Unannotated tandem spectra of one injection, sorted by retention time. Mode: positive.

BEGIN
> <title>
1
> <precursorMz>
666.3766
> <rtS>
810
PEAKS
223.054=20.3
279.114=21.7
335.180=21.3
433.158=20.2
453.126=18.9
509.191=47.8
510.195=17.4
565.254=28.6
621.317=100.0
622.320=42.6
END

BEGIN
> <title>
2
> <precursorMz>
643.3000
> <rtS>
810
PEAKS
121.099=3.8
149.096=4.0
338.317=4.1
375.167=3.9
511.206=4.0
625.568=4.2
640.574=3.7
641.473=9.6
641.590=5.5
643.299=100.0
END

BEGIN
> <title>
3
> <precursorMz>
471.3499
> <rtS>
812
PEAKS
101.073=8.3
123.123=4.7
151.080=4.7
293.154=5.1
306.313=5.1
388.233=4.5
467.766=4.6
469.344=8.3
469.391=8.3
471.348=100.0
END

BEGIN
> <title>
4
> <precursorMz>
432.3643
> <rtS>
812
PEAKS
135.082=7.1
151.077=40.4
152.084=15.9
164.085=32.5
165.090=6.8
177.093=5.6
189.094=10.0
191.109=100.0
192.111=9.6
205.124=7.7
END

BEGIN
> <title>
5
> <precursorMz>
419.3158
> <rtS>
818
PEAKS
121.103=28.3
153.055=43.0
153.074=27.0
165.093=41.4
183.121=27.5
191.146=37.9
194.121=52.3
317.248=35.4
417.373=39.0
419.316=100.0
END

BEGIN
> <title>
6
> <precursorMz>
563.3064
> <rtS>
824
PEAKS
264.269=16.4
282.281=2.9
435.258=5.3
436.265=3.2
447.222=3.4
461.235=4.1
507.279=3.3
535.303=11.5
536.288=4.5
563.306=100.0
END

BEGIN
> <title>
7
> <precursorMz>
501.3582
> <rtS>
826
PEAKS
160.077=100.0
161.079=10.5
165.091=3.9
177.103=3.6
208.208=3.6
375.289=19.7
376.298=4.6
403.321=3.7
482.398=4.5
501.358=30.0
END

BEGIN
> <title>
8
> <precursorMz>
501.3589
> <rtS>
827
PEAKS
160.077=100.0
161.079=11.6
177.104=3.5
375.289=8.8
376.296=3.8
482.404=5.0
501.359=18.0
END

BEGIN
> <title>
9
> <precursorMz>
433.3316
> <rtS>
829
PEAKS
137.059=25.9
153.056=24.0
155.072=100.0
164.085=36.0
166.064=51.5
167.071=23.0
179.106=31.5
189.092=29.1
191.108=47.9
433.333=95.6
END

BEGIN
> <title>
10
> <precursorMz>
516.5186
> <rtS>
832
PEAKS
95.095=3.3
236.240=2.4
244.173=2.1
472.507=1.9
495.835=1.7
499.386=2.3
513.420=7.3
514.422=3.7
514.510=2.1
516.518=100.0
END

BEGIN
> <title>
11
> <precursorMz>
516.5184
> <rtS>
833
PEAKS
186.081=2.1
203.131=8.5
221.117=3.0
310.302=1.8
366.788=1.8
466.476=1.9
475.501=1.9
513.414=8.2
514.422=3.3
516.518=100.0
END

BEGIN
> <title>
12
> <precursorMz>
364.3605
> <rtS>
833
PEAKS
112.080=15.9
130.066=13.1
149.134=14.7
158.109=16.7
183.189=16.2
223.096=13.7
256.265=17.5
346.334=12.4
362.347=11.6
364.360=100.0
END

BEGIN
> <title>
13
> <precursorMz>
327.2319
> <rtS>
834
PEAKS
129.073=9.8
161.142=11.7
173.095=9.7
230.875=10.4
233.898=11.7
235.898=10.0
256.267=10.7
270.317=9.8
297.344=12.9
327.231=100.0
END

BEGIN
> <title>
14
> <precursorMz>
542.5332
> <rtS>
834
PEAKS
128.049=3.3
138.070=3.5
205.079=3.4
224.250=3.4
241.199=4.5
284.294=9.1
298.277=4.9
299.277=4.8
540.411=4.0
542.533=100.0
END

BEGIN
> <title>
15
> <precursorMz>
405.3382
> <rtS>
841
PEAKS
127.042=9.9
139.042=100.0
140.046=10.0
174.115=5.9
186.118=5.6
187.126=20.4
188.131=9.4
199.128=7.2
211.123=6.0
403.375=6.2
END

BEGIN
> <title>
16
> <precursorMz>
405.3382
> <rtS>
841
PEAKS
111.044=7.1
127.044=7.4
139.040=100.0
140.047=7.1
141.053=6.8
177.167=6.8
187.125=33.3
195.105=7.6
199.129=6.0
403.375=5.7
END

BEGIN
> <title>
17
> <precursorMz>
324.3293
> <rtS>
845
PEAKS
90.867=10.5
91.056=10.2
130.125=11.3
201.164=10.7
233.902=12.0
240.272=17.6
273.181=10.5
306.315=14.0
322.262=10.9
324.330=100.0
END

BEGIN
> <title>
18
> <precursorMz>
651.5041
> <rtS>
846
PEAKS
119.086=21.7
147.117=21.4
215.181=18.1
245.155=32.9
279.237=27.0
309.261=46.6
337.254=38.0
338.261=18.9
355.266=100.0
356.271=23.2
END

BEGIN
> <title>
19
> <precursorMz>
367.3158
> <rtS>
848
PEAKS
183.183=16.1
185.110=9.8
186.118=11.2
187.125=100.0
188.128=25.7
199.123=19.7
200.130=11.7
284.303=9.9
352.299=14.5
367.313=56.7
END

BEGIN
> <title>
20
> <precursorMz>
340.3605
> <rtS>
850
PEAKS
97.104=6.8
116.109=10.9
149.132=12.0
156.096=6.8
165.162=6.9
171.118=9.4
230.154=8.0
299.296=7.2
338.343=9.1
340.361=100.0
END

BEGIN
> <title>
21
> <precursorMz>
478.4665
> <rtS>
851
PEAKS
161.139=16.9
165.093=17.1
167.069=35.3
236.240=100.0
237.247=40.4
254.253=39.4
361.280=25.5
418.395=16.4
435.355=16.2
475.376=16.6
END

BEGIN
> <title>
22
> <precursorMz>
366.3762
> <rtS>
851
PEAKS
149.138=7.7
172.097=8.7
174.117=8.3
183.182=7.4
186.115=22.2
187.125=100.0
188.128=27.5
223.208=7.4
257.226=7.4
332.337=11.0
END

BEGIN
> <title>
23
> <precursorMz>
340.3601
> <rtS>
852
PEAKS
95.087=9.3
100.080=9.7
102.094=13.5
103.057=10.1
152.150=9.7
157.026=8.6
170.017=10.2
283.146=9.7
299.301=13.1
340.357=100.0
END

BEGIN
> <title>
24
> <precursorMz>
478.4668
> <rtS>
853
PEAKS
167.074=25.9
224.238=17.6
236.239=100.0
250.265=14.0
254.250=18.1
319.263=12.4
361.278=52.3
362.289=18.6
427.366=18.6
431.350=14.7
END

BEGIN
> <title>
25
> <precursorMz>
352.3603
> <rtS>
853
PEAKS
133.105=4.5
165.980=5.2
212.133=5.2
262.221=5.2
266.282=6.4
266.335=4.5
287.235=5.0
322.345=6.3
350.344=21.6
352.360=100.0
END

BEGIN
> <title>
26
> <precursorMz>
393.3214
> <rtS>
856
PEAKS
134.096=37.0
185.117=27.3
186.116=32.1
199.126=29.3
200.130=31.5
212.130=29.6
253.163=29.0
267.221=32.6
268.186=59.7
393.326=100.0
END

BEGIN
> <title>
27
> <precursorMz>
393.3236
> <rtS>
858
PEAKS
133.105=69.0
134.098=100.0
187.127=42.7
212.130=47.6
213.141=50.6
227.157=71.7
235.156=35.8
241.173=43.8
268.186=67.9
393.326=67.9
END

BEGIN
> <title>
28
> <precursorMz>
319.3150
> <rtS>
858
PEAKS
109.078=28.1
121.078=9.9
123.092=15.0
172.129=10.6
286.191=11.3
290.268=10.2
304.299=11.6
317.118=11.5
317.334=9.9
319.316=100.0
END

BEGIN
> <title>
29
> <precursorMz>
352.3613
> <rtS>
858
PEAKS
173.109=10.5
174.117=10.8
186.120=23.9
187.126=100.0
199.124=13.6
200.133=9.4
211.123=15.2
340.293=32.9
350.294=21.0
352.359=63.9
END

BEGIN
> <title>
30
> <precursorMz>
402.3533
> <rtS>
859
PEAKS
136.054=36.1
137.062=100.0
138.069=41.7
139.072=15.4
149.100=13.3
150.070=21.6
163.076=21.9
177.093=89.6
178.097=17.7
402.353=78.5
END

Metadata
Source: Homo sapiens
Instrument: maXis
Study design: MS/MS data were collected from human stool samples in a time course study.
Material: stool
Method: maXis instrument, MS/MS
Project: Human Stool Study from Human Stool
Keywords: Human, Time Course, Stool
